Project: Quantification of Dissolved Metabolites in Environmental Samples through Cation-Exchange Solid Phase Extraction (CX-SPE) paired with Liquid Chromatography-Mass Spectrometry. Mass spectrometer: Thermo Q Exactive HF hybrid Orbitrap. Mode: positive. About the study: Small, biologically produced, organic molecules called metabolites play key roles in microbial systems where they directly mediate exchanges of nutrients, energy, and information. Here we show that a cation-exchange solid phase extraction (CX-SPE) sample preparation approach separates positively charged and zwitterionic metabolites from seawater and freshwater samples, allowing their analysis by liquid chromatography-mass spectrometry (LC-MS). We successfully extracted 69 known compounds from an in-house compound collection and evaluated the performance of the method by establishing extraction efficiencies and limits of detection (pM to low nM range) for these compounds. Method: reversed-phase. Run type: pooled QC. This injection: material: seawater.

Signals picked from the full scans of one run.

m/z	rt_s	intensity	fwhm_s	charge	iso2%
462.753	39	2.7e5	1	-	-
178.865	39	2.6e5	1	-	-
252.801	39	2.5e5	1	-	-
274.770	39	2.3e5	2	-	-
342.843	39	2.3e5	2	-	-
284.884	39	1.5e5	1	-	-
177.946	39	1.5e5	2	-	-
408.702	39	6.9e5	2	-	-
348.747	39	6.5e5	2	-	-
236.823	39	6.0e5	2	-	-
372.834	39	6.0e5	2	-	-
314.875	39	5.5e5	2	-	-
354.738	39	5.1e5	1	-	-
370.837	39	4.9e5	2	-	-
312.879	39	4.8e5	2	-	-
250.804	39	4.7e5	2	-	-
296.779	39	4.1e5	2	-	-
430.793	39	3.9e5	2	-	-
466.661	39	3.9e5	1	-	-
412.696	39	3.8e5	2	-	-
374.831	39	3.3e5	2	-	-
344.839	39	3.2e5	2	-	-
460.756	39	3.1e5	1	-	-
332.729	39	3.0e5	1	-	-
406.705	39	2.9e5	1	-	-
334.726	39	2.9e5	1	-	-
142.901	39	2.9e5	1	-	-
306.766	39	2.8e5	2	-	-
432.790	39	2.7e5	2	-	-
428.796	39	2.7e5	2	-	-
291.830	39	2.5e5	2	-	-
346.835	39	2.5e5	1	-	-
392.685	39	2.4e5	1	-	-
424.680	39	2.3e5	1	-	-
366.722	39	2.2e5	2	-	-
167.967	39	2.2e5	2	-	-
390.688	39	2.1e5	1	-	-
156.954	39	2.0e5	2	-	-
450.643	39	1.9e5	1	-	-
488.751	39	1.8e5	1	-	-
